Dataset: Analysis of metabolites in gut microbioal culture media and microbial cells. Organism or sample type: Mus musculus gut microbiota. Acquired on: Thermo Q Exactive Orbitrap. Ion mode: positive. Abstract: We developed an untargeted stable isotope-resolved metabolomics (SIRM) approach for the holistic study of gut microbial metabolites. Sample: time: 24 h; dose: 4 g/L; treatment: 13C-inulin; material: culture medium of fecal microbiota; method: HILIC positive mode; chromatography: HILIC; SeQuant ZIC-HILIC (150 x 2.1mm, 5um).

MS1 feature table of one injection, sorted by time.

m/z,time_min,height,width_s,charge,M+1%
245.0950,5.16,2.0e6,7,-,-
289.1210,5.16,1.9e6,7,1,28
120.0115,5.16,1.8e6,7,-,-
203.1023,5.16,1.6e6,10,-,-
244.0746,5.16,1.6e6,7,-,-
201.0868,5.16,1.6e6,10,-,-
260.0695,5.16,1.5e6,9,-,-
178.1078,5.16,1.5e6,10,-,-
353.1335,5.16,1.5e6,9,-,-
161.9677,5.16,1.5e6,7,-,-
402.1680,5.16,1.5e6,11,-,-
357.0597,5.16,1.4e6,10,-,-
270.1079,5.16,1.4e6,19,-,-
183.0763,5.16,1.3e6,11,-,-
271.1304,5.16,1.3e6,7,-,-
213.1229,5.16,1.3e6,10,-,-
305.1700,5.16,1.3e6,13,-,-
243.1335,5.16,1.2e6,11,-,-
217.0715,5.16,1.2e6,6,-,-
194.1480,5.16,1.2e6,7,-,-
281.1238,5.16,1.1e6,9,-,-
189.0866,5.16,1.1e6,13,-,-
167.0832,5.16,1.1e6,6,-,-
241.0750,5.16,1.0e6,7,-,-
285.0322,5.16,9.7e5,7,-,-
591.3159,5.16,9.7e5,7,-,-
174.0218,5.16,9.6e5,10,-,-
242.1129,5.16,9.5e5,39,-,-
527.2156,5.16,9.4e5,10,-,-
268.0665,5.16,9.0e5,13,-,-
229.1179,5.16,8.8e5,9,-,-
196.1547,5.16,8.3e5,7,-,-
192.1413,5.16,8.1e5,6,-,-
289.1750,5.16,8.1e5,11,-,-
199.1076,5.16,7.6e5,7,-,-
208.0635,5.16,7.5e5,7,-,-
166.0441,5.16,7.5e5,4,-,-
326.1153,5.16,7.5e5,6,-,-
130.0652,5.16,7.5e5,7,-,-
258.1445,5.16,7.4e5,10,-,-
133.0317,5.16,7.3e5,13,-,-
122.0094,5.16,7.2e5,6,-,-
183.1152,5.16,7.1e5,6,-,-
195.0762,5.16,7.0e5,14,-,-
290.1706,5.16,6.9e5,10,-,-
288.1548,5.16,6.9e5,9,-,-
293.1125,5.16,6.8e5,7,-,-
170.0810,5.16,6.7e5,7,-,-
269.1239,5.16,6.6e5,7,-,-
175.0534,5.16,6.6e5,11,-,-
164.1012,5.16,6.5e5,11,-,-
271.0852,5.16,6.3e5,6,-,-
302.1492,5.18,5.6e6,9,1,20
227.1135,5.18,2.4e6,7,-,-
103.0544,5.18,2.3e6,4,-,-
201.1230,5.18,2.1e6,9,-,-
197.1032,5.18,1.4e6,9,-,-
192.0686,5.18,1.3e6,10,-,-
120.0451,5.18,1.2e6,13,-,-
316.1497,5.18,1.2e6,11,-,-
405.1640,5.18,1.1e6,10,-,-
343.1604,5.18,1.1e6,47,-,-
247.9698,5.18,1.0e6,7,-,-
152.9839,5.18,1.0e6,6,-,-
196.0966,5.18,9.7e5,7,-,-
507.2552,5.18,9.6e5,9,-,-
324.1546,5.18,9.3e5,6,-,-
296.1445,5.18,8.7e5,6,-,-
219.0808,5.18,8.0e5,9,-,-
187.1073,5.18,7.9e5,11,-,-
189.0690,5.18,7.7e5,7,-,-
127.0502,5.18,7.7e5,10,-,-
255.1446,5.18,7.6e5,11,-,-
441.2330,5.18,7.4e5,13,-,-
187.0533,5.18,7.3e5,6,-,-
118.0654,5.21,3.6e6,11,-,-
144.1018,5.21,2.9e6,19,-,-
392.1806,5.21,2.9e6,11,1,30
322.0882,5.21,2.1e6,10,-,-
307.0344,5.21,1.9e6,10,-,-
306.1944,5.21,1.1e6,49,-,-
404.1606,5.21,8.7e5,4,-,-
224.1391,5.21,8.3e5,6,-,-
184.0424,5.21,6.4e5,9,-,-
167.0834,5.23,4.4e6,10,1,10
132.0965,5.23,3.1e6,19,-,-
107.0494,5.23,2.8e6,11,-,-
500.2339,5.23,2.6e6,31,1,26
172.1061,5.23,2.6e6,10,-,-
171.1025,5.23,1.0e6,6,-,-
111.0812,5.23,7.5e5,11,-,-
163.0978,5.23,6.7e5,13,-,-
127.1043,5.26,4.5e6,11,-,-
135.1118,5.26,3.3e6,16,-,-
118.0819,5.26,2.0e6,14,-,-
147.0939,5.26,1.7e6,14,-,-
126.1009,5.26,1.4e6,11,-,-
237.0864,5.26,1.1e6,14,-,-
148.0755,5.26,9.0e5,10,-,-
306.1374,5.26,8.1e5,7,-,-
144.0806,5.26,7.4e5,6,-,-
190.0861,5.26,7.2e5,10,-,-
302.1241,5.28,6.2e6,9,-,-
123.0553,5.28,5.1e6,17,1,11
166.0918,5.28,4.6e6,10,-,-
150.0630,5.28,3.3e6,11,-,-
159.1126,5.28,2.8e6,23,-,-
303.1271,5.28,2.7e6,10,-,-
455.2614,5.28,2.3e6,13,-,-
166.0955,5.28,2.3e6,11,-,-
304.1305,5.28,2.2e6,9,-,-
140.0704,5.28,2.1e6,16,-,-
121.0780,5.28,2.0e6,6,-,-
305.1340,5.28,1.9e6,9,-,-
395.1916,5.28,1.7e6,9,-,-
326.0368,5.28,1.5e6,9,-,-
120.0866,5.28,1.3e6,9,-,-
91.0542,5.28,9.9e5,14,-,-
210.1233,5.28,9.8e5,14,-,-
326.1704,5.28,9.0e5,11,-,-
249.1805,5.28,6.6e5,9,-,-
156.0766,5.30,5.5e6,11,-,-
151.1253,5.30,3.6e6,17,-,-
169.0605,5.30,3.0e6,14,-,-
186.0870,5.30,2.6e6,11,-,-
287.1357,5.30,2.1e6,11,1,30
268.1397,5.30,2.0e6,13,-,-
439.2190,5.30,2.0e6,11,-,-
184.0825,5.30,1.8e6,19,-,-
89.1078,5.30,1.7e6,13,-,-
217.1180,5.30,1.3e6,23,-,-
454.2574,5.30,1.3e6,10,-,-
381.1755,5.30,1.3e6,9,-,-
186.0758,5.30,1.0e6,10,-,-
150.1218,5.30,1.0e6,30,-,-
190.1070,5.30,9.2e5,24,-,-
253.1944,5.30,9.1e5,6,-,-
160.1160,5.30,9.1e5,7,-,-
142.0624,5.30,9.0e5,11,-,-
145.0783,5.30,9.0e5,46,-,-
264.1724,5.30,8.7e5,10,-,-
351.1651,5.30,7.0e5,7,-,-
544.2417,5.30,6.7e5,10,-,-
271.1496,5.30,6.6e5,9,-,-
132.0959,5.33,5.7e6,11,-,-
259.1283,5.33,1.7e6,19,-,-
111.0919,5.33,1.4e6,13,-,-
269.1430,5.33,8.9e5,11,-,-
134.0599,5.33,8.7e5,16,-,-
148.0966,5.35,3.6e6,14,-,-
152.0704,5.35,1.9e6,13,-,-
156.0878,5.37,1.2e6,10,-,-
126.0774,5.37,1.2e6,13,-,-
285.1008,5.37,1.1e6,9,-,-
238.0791,5.37,8.5e5,13,-,-
248.0694,5.37,7.1e5,13,-,-
317.1809,5.37,6.8e5,10,-,-
274.1405,5.40,5.9e6,16,-,-
199.0710,5.40,5.2e6,16,-,-
118.0811,5.40,2.4e6,26,-,-
230.0953,5.40,2.1e6,19,1,14
273.1371,5.40,1.3e6,11,-,-
471.2184,5.40,1.1e6,19,-,-
245.1128,5.40,1.0e6,10,-,-
175.1074,5.40,8.4e5,17,-,-
235.0743,5.40,7.7e5,16,-,-
347.1915,5.42,2.3e6,14,-,-
255.1332,5.42,2.1e6,24,-,-
88.0583,5.45,2.3e6,17,-,-
255.1267,5.45,1.2e6,16,-,-
296.1227,5.45,8.2e5,10,-,-
347.1738,5.45,6.6e5,11,-,-
256.1301,5.47,6.6e6,17,-,-
132.1411,5.47,3.8e6,23,-,-
136.0754,5.47,2.5e6,14,-,-
133.0145,5.47,7.3e5,19,-,-
405.2349,5.49,4.6e6,16,1,12
178.0633,5.49,3.2e6,38,-,-
173.1283,5.49,2.3e6,26,-,-
254.1129,5.49,2.0e6,16,-,-
86.1186,5.49,1.9e6,31,-,-
118.0798,5.49,1.6e6,29,-,-
168.0322,5.49,1.4e6,17,-,-
214.0802,5.49,1.3e6,13,-,-
83.0497,5.49,1.2e6,14,-,-
177.0600,5.49,1.1e6,16,-,-
160.1329,5.49,1.1e6,9,-,-
164.0704,5.49,1.1e6,19,-,-
212.1026,5.49,1.0e6,7,-,-
167.1540,5.49,9.7e5,7,-,-
198.0244,5.49,7.2e5,10,-,-
151.9831,5.52,3.6e6,13,-,-
214.0473,5.52,2.7e6,11,-,-
132.0911,5.52,1.7e6,27,-,-
320.0724,5.52,1.6e6,13,-,-
404.2313,5.52,1.0e6,11,-,-
323.1727,5.52,8.4e5,14,-,-
238.1194,5.52,8.0e5,9,-,-
133.0990,5.54,6.8e6,17,1,13
132.1085,5.54,6.4e6,23,-,-
132.0619,5.54,6.0e6,43,-,-
132.1425,5.54,5.8e6,17,-,-
72.0815,5.54,3.0e6,16,-,-
252.1085,5.54,1.4e6,9,-,-
217.0464,5.54,9.1e5,10,-,-
149.1184,5.54,8.4e5,19,-,-
212.0406,5.56,2.9e6,33,-,-
237.1227,5.56,1.1e6,9,-,-
75.0316,5.56,8.8e5,9,-,-
450.2096,5.59,1.8e6,10,-,-
319.1153,5.59,1.8e6,11,-,-
180.1016,5.59,8.2e5,27,-,-
247.1072,5.61,3.7e6,20,-,-
578.4393,5.61,1.5e6,13,1,22
200.1642,5.61,1.0e6,14,-,-
452.2042,5.61,8.8e5,10,-,-
132.0602,5.64,4.8e6,9,1,8
240.1814,5.64,2.5e6,19,-,-
118.1201,5.64,2.3e6,33,-,-
140.0678,5.64,9.8e5,11,-,-
321.1109,5.64,7.6e5,14,-,-
133.0991,5.66,6.3e6,13,-,-
257.1465,5.66,3.0e6,11,-,-
236.1619,5.66,1.8e6,23,-,-
344.2168,5.66,9.1e5,7,-,-
119.0928,5.66,9.1e5,29,-,-
118.0818,5.68,5.8e6,21,-,-
209.1281,5.68,1.1e6,9,-,-
267.1274,5.68,1.1e6,16,-,-
173.0918,5.68,9.3e5,9,-,-
184.0635,5.71,3.4e6,14,-,-
132.0786,5.71,7.1e5,16,-,-
139.0977,5.75,9.1e5,7,-,-
119.0835,5.78,3.3e6,29,-,-
275.1243,5.78,2.9e6,21,-,-
229.1177,5.78,8.9e5,14,-,-
453.2454,5.78,6.4e5,17,-,-
72.0815,5.80,3.1e6,11,-,-
123.1030,5.80,3.1e6,31,-,-
112.0508,5.80,2.1e6,16,-,-
193.1696,5.80,1.5e6,19,-,-
143.1177,5.80,1.3e6,11,-,-
118.0822,5.83,4.9e6,27,-,-
118.0938,5.83,1.2e6,20,-,-
226.0950,5.83,1.2e6,19,-,-
118.0737,5.83,6.7e5,17,-,-
118.0514,5.85,2.3e6,16,-,-
132.1131,5.90,9.8e5,20,-,-
277.1389,5.90,8.3e5,14,-,-
358.2326,5.90,8.1e5,23,-,-
274.1042,5.90,6.7e5,11,-,-
208.0965,5.92,2.2e6,17,-,-
209.0918,5.92,2.1e6,13,-,-
364.1604,5.92,1.4e6,14,-,-
122.0997,5.92,1.3e6,21,-,-
294.1805,5.92,1.2e6,11,-,-
80.0501,5.92,9.1e5,11,-,-
388.2545,5.92,8.0e5,9,-,-
84.0814,5.94,1.8e6,33,-,-
140.0556,5.94,1.5e6,13,-,-
133.1103,5.94,1.2e6,16,-,-
271.1760,5.94,1.1e6,14,-,-
329.1811,5.94,1.1e6,13,-,-
308.1023,5.94,9.3e5,13,-,-
319.1154,5.94,8.6e5,13,-,-
263.1963,5.94,7.0e5,11,-,-
241.1541,5.97,4.8e6,20,1,12
160.1329,5.97,2.2e6,6,-,-
139.0524,5.97,1.8e6,11,-,-
383.2027,5.97,9.6e5,9,-,-
164.0564,5.99,2.1e6,13,-,-
115.0755,5.99,1.0e6,21,-,-
578.4396,5.99,9.5e5,14,-,-
175.1075,5.99,8.4e5,11,-,-
248.1233,5.99,7.0e5,13,-,-
86.0997,6.02,3.2e6,23,-,-
212.1026,6.02,1.3e6,14,-,-
228.0630,6.02,1.2e6,9,-,-
73.0840,6.02,1.0e6,10,-,-
71.0773,6.02,6.8e5,13,-,-
69.0706,6.04,6.8e6,9,-,-
249.0978,6.04,1.7e6,13,-,-
289.1387,6.04,1.6e6,16,-,-
106.9986,6.04,1.4e6,7,-,-
135.1097,6.04,1.3e6,24,-,-
132.1183,6.04,1.2e6,13,-,-
267.1210,6.04,1.1e6,13,-,-
385.1417,6.04,1.0e6,39,-,-
288.1060,6.04,8.2e5,13,-,-
179.0926,6.04,7.2e5,11,-,-
248.1132,6.04,6.8e5,20,-,-
175.0863,6.06,2.6e6,14,-,-
230.0955,6.06,2.2e6,30,-,-
118.0653,6.06,1.1e6,9,-,-
235.0821,6.06,1.1e6,16,-,-
174.1235,6.06,8.6e5,10,-,-
157.0971,6.06,7.2e5,26,-,-
132.0977,6.09,4.4e6,9,-,-
132.1439,6.09,2.0e6,14,-,-
122.0997,6.09,2.0e6,7,-,-
197.0685,6.09,1.9e6,11,-,-
289.0965,6.11,1.9e6,19,-,-
179.1541,6.11,1.7e6,26,-,-
253.1056,6.11,1.2e6,26,-,-
195.0618,6.11,1.0e6,11,-,-
427.1492,6.11,9.4e5,21,-,-
357.2123,6.11,9.3e5,14,-,-
523.2419,6.11,7.8e5,14,-,-
190.0609,6.11,7.2e5,10,-,-
114.0916,6.11,6.7e5,44,-,-
196.0966,6.13,1.3e6,20,-,-
155.0449,6.13,8.5e5,13,-,-
274.0910,6.13,8.3e5,10,-,-
195.1124,6.13,7.7e5,19,-,-
172.0714,6.13,7.1e5,13,-,-
183.0763,6.13,6.3e5,21,-,-
610.2738,6.16,7.8e5,17,-,-
275.0624,6.18,3.0e6,24,-,-
295.1411,6.18,1.1e6,16,-,-
229.1371,6.18,7.1e5,16,-,-
212.0949,6.21,6.5e6,47,1,7
144.0806,6.21,2.6e6,17,1,17
325.0880,6.21,1.1e6,30,-,-
273.1201,6.21,8.9e5,14,-,-
303.1695,6.21,8.6e5,34,-,-
274.1236,6.21,8.4e5,13,-,-
228.1338,6.21,7.9e5,17,-,-
201.1227,6.21,6.9e5,11,-,-
171.0915,6.23,2.5e6,16,1,11
169.0759,6.23,2.1e6,16,-,-
347.1919,6.23,1.9e6,16,1,21
229.0967,6.23,1.5e6,27,-,-
88.0762,6.23,1.4e6,10,-,-
276.1310,6.23,6.5e5,10,-,-
196.9757,6.25,9.1e5,20,-,-
139.1229,6.28,6.8e5,44,-,-
238.0794,6.32,2.5e6,14,1,10
288.1911,6.32,7.9e5,21,-,-
138.0912,6.32,7.0e5,37,-,-
344.1731,6.35,3.1e6,13,1,34
171.0762,6.35,3.0e6,20,1,8
191.0482,6.35,1.9e6,26,-,-
346.1800,6.35,1.7e6,13,-,-
126.0550,6.35,1.3e6,16,-,-
176.0478,6.35,9.4e5,33,-,-
328.1972,6.35,9.0e5,13,-,-
329.1812,6.35,8.6e5,24,-,-
153.0657,6.35,7.8e5,21,-,-
343.1700,6.35,7.0e5,14,-,-
148.0337,6.35,6.6e5,20,-,-
100.0509,6.35,6.6e5,13,-,-
333.1761,6.35,6.4e5,11,-,-
130.1590,6.37,4.0e6,6,1,9
221.1588,6.37,1.6e6,17,-,-
355.1968,6.37,1.3e6,36,-,-
70.0659,6.37,7.8e5,11,-,-
154.0432,6.37,6.9e5,33,-,-
194.0845,6.37,6.8e5,33,-,-
89.1079,6.40,4.6e6,29,-,-
150.0582,6.40,3.8e6,9,-,-
146.1650,6.40,1.1e6,29,-,-
479.1795,6.42,8.8e5,27,-,-
200.1755,6.44,5.0e6,11,1,17
130.1591,6.44,4.5e6,7,1,8
253.1290,6.44,2.1e6,30,-,-
204.1889,6.44,1.0e6,11,-,-
115.0868,6.47,5.2e6,13,1,6
158.0811,6.47,3.5e6,27,1,8
202.1822,6.47,3.4e6,11,1,19
145.0970,6.47,2.9e6,17,-,-
425.7416,6.47,1.2e6,14,2,33
70.0659,6.47,1.0e6,16,-,-
203.1023,6.47,7.3e5,19,-,-
255.1447,6.47,6.6e5,29,-,-
257.0804,6.49,2.2e6,21,1,15
274.0849,6.49,1.9e6,29,-,-
133.0318,6.49,1.5e6,19,-,-
146.1004,6.49,7.6e5,20,-,-
300.1912,6.49,6.9e5,19,-,-
150.0582,6.52,5.1e6,10,1,8
106.0776,6.52,3.3e6,9,1,16
114.0575,6.52,1.7e6,13,-,-
240.1340,6.52,9.0e5,21,-,-
205.1006,6.52,7.3e5,14,-,-
74.0971,6.54,5.1e6,33,-,-
104.0710,6.54,4.7e6,13,1,11
226.0819,6.54,3.4e6,13,1,11
112.0508,6.54,2.9e6,13,1,9
458.3089,6.54,2.6e6,14,-,-
389.2209,6.54,1.3e6,17,-,-
251.1159,6.54,1.2e6,13,-,-
244.0925,6.54,1.2e6,13,1,21
277.1389,6.54,1.0e6,16,-,-
288.1000,6.54,9.3e5,13,-,-
249.1091,6.54,9.2e5,13,-,-
310.0772,6.54,9.2e5,13,-,-
160.0968,6.54,8.7e5,20,-,-
381.9864,6.54,8.0e5,13,-,-
273.1552,6.54,7.4e5,14,-,-
116.0708,6.56,3.9e6,26,-,-
